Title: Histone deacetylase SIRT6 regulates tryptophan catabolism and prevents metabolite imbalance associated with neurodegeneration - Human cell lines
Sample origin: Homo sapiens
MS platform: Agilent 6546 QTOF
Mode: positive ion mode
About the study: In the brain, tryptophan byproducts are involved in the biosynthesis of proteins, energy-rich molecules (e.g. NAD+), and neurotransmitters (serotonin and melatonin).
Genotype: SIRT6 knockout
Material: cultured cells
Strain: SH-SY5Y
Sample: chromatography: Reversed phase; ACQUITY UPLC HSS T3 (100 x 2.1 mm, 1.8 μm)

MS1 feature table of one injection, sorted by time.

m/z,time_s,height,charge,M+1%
788.542,1066,6.0e4,1,50
762.527,1066,3.6e4,1,49
182.962,1066,3.3e4,-,-
840.573,1066,3.1e4,1,54
887.562,1066,2.7e4,1,54
804.537,1066,2.0e4,1,56
130.050,1067,4.5e4,-,-
627.534,1067,2.2e4,1,52
265.111,1067,2.0e4,-,-
734.568,1068,1.1e5,1,47
760.584,1068,1.1e5,1,51
731.605,1068,8.6e4,1,50
746.604,1068,6.3e4,1,48
720.589,1068,3.3e4,1,46
814.630,1068,2.7e4,1,63
748.580,1068,2.4e4,1,40
817.712,1068,2.0e4,1,53
476.328,1068,1.9e4,-,-
639.223,1070,1.3e5,1,30
910.487,1070,8.1e4,2,105
117.138,1070,6.8e4,-,-
787.667,1070,6.6e4,-,-
805.678,1070,6.3e4,1,52
746.568,1070,4.9e4,1,47
258.110,1070,3.1e4,-,-
774.598,1070,2.7e4,1,40
748.617,1070,2.6e4,1,49
785.651,1070,2.2e4,1,55
566.550,1071,3.0e4,1,43
134.045,1071,2.2e4,-,-
594.581,1072,7.2e4,1,43
156.077,1072,2.7e4,-,-
784.930,1073,4.5e4,2,103
815.920,1075,1.5e5,2,92
151.035,1075,1.0e5,1,18
534.939,1075,9.0e4,3,101
939.450,1075,8.2e4,2,72
74.032,1075,4.3e4,-,-
74.531,1075,3.7e4,-,-
528.940,1075,3.4e4,3,75
53.018,1075,3.2e4,-,-
829.864,1075,3.0e4,2,80
94.045,1075,2.6e4,-,-
144.957,1075,2.1e4,-,-
852.866,1075,2.0e4,2,86
188.978,1076,1.5e5,1,7
99.969,1076,1.2e5,-,-
113.017,1076,1.2e5,-,-
70.991,1076,1.1e5,-,-
140.996,1076,1.1e5,-,-
112.519,1076,9.6e4,-,-
124.964,1076,7.9e4,-,-
98.961,1076,5.7e4,-,-
101.964,1076,4.9e4,-,-
71.990,1076,4.7e4,-,-
142.991,1076,4.7e4,-,-
226.012,1076,4.3e4,-,-
138.980,1076,4.1e4,-,-
952.464,1076,3.9e4,2,98
291.889,1076,2.9e4,-,-
656.357,1076,2.8e4,2,86
332.916,1076,2.6e4,-,-
100.957,1076,2.5e4,-,-
293.884,1076,2.4e4,-,-
126.967,1076,1.9e4,-,-
147.952,1076,1.9e4,-,-
174.956,1077,4.8e4,-,-
544.282,1077,3.4e4,3,73
126.960,1077,3.4e4,-,-
114.016,1077,3.3e4,-,-
176.953,1077,3.3e4,-,-
650.610,1077,2.7e4,3,84
284.910,1077,2.5e4,-,-
670.372,1077,2.1e4,2,71
181.988,1078,1.5e5,1,8
167.013,1078,1.5e5,1,7
140.962,1078,9.7e4,-,-
125.986,1078,9.5e4,-,-
195.993,1078,6.5e4,1,15
961.466,1078,3.3e4,2,90
814.420,1078,2.2e4,-,-
110.008,1080,9.5e4,-,-
631.970,1080,8.3e4,3,99
800.405,1080,6.1e4,-,-
109.522,1080,3.5e4,-,-
154.967,1080,3.4e4,-,-
806.933,1080,3.3e4,2,92
130.522,1080,1.9e4,-,-
792.918,1081,1.1e5,2,82
945.953,1081,6.0e4,2,126
102.034,1081,5.7e4,-,-
625.973,1081,3.7e4,3,120
87.509,1081,3.1e4,-,-
929.461,1081,2.4e4,2,96
630.971,1081,2.2e4,-,-
938.458,1082,1.2e5,2,93
184.073,1083,1.3e5,1,7
930.482,1085,1.1e5,2,81
274.092,1086,4.6e4,-,-
941.474,1086,3.8e4,2,98
591.378,1086,2.7e4,2,72
918.485,1086,2.0e4,2,78
613.330,1087,1.0e5,3,99
890.655,1087,9.2e4,1,55
454.155,1087,6.9e4,1,21
692.918,1087,5.2e4,-,-
938.993,1087,3.0e4,2,61
728.602,1087,2.3e4,-,-
292.102,1088,1.4e5,1,16
924.502,1088,5.4e4,2,97
152.477,1088,3.0e4,-,-
631.638,1088,2.8e4,-,-
607.327,1088,2.7e4,3,97
918.685,1088,2.4e4,1,65
943.950,1088,1.9e4,2,108
787.960,1090,1.5e5,2,81
910.486,1090,1.0e5,2,89
933.507,1090,6.4e4,2,103
96.011,1090,3.0e4,-,-
204.086,1090,2.1e4,-,-
547.370,1090,2.1e4,2,61
639.223,1091,1.0e5,1,29
149.988,1091,8.3e4,-,-
140.951,1091,3.7e4,-,-
614.333,1091,2.5e4,-,-
60.050,1091,1.9e4,-,-
764.939,1091,1.9e4,1,53
693.420,1092,4.6e4,2,48
939.493,1092,2.2e4,-,-
937.949,1092,1.9e4,-,-
118.094,1093,3.6e4,-,-
534.272,1093,2.8e4,3,88
815.421,1093,2.0e4,-,-
628.397,1093,1.9e4,2,77
800.904,1096,8.7e4,-,-
946.953,1096,6.4e4,-,-
631.304,1096,3.8e4,-,-
775.951,1096,3.1e4,-,-
937.447,1096,2.3e4,-,-
711.031,1097,2.0e4,-,-
704.358,1098,3.2e4,3,118
174.954,1100,5.0e4,-,-
171.959,1100,3.1e4,-,-
710.362,1101,2.9e4,3,111
165.983,1103,2.7e4,-,-
282.910,1105,9.4e4,1,19
241.883,1105,4.4e4,1,23
814.919,1108,2.5e4,-,-
801.406,1110,6.7e4,-,-
118.094,1122,4.1e4,-,-
83.517,1131,1.9e4,-,-
97.529,1134,3.0e4,-,-
77.016,1135,2.4e4,-,-
171.034,1135,1.9e4,-,-
82.022,1137,5.6e4,-,-
181.988,1150,5.3e4,-,-
200.994,1150,4.6e4,-,-
109.943,1150,3.2e4,-,-
199.029,1151,6.7e4,-,-
247.943,1152,2.6e4,-,-
109.022,1154,4.7e4,-,-
122.964,1155,1.3e5,-,-
180.990,1155,1.1e5,-,-
110.521,1155,7.7e4,-,-
318.886,1155,1.9e4,-,-
142.961,1156,4.4e4,-,-
98.512,1156,3.2e4,-,-
287.888,1157,7.3e4,1,13
139.963,1157,6.3e4,-,-
97.969,1157,6.3e4,-,-
113.963,1157,3.7e4,-,-
328.915,1157,2.3e4,-,-
172.956,1160,1.4e5,-,-
174.953,1160,5.7e4,1,8
81.937,1161,5.2e4,-,-
153.982,1161,4.8e4,-,-
158.970,1162,4.8e4,-,-
131.930,1162,3.0e4,-,-
127.457,1164,2.2e4,-,-
147.970,1165,5.0e4,-,-
141.967,1165,4.4e4,-,-
140.961,1166,3.7e4,-,-
348.947,1167,7.7e4,-,-
348.070,1170,1.9e4,-,-
112.956,1174,5.0e4,-,-
351.436,1175,5.0e4,-,-
357.448,1176,2.9e4,-,-
304.891,1179,2.5e4,-,-
371.949,1179,2.3e4,1,24
349.448,1180,2.0e4,-,-
328.433,1182,2.5e4,-,-
336.935,1190,2.0e4,2,64
117.935,1191,2.3e4,-,-
118.094,1259,4.0e4,-,-
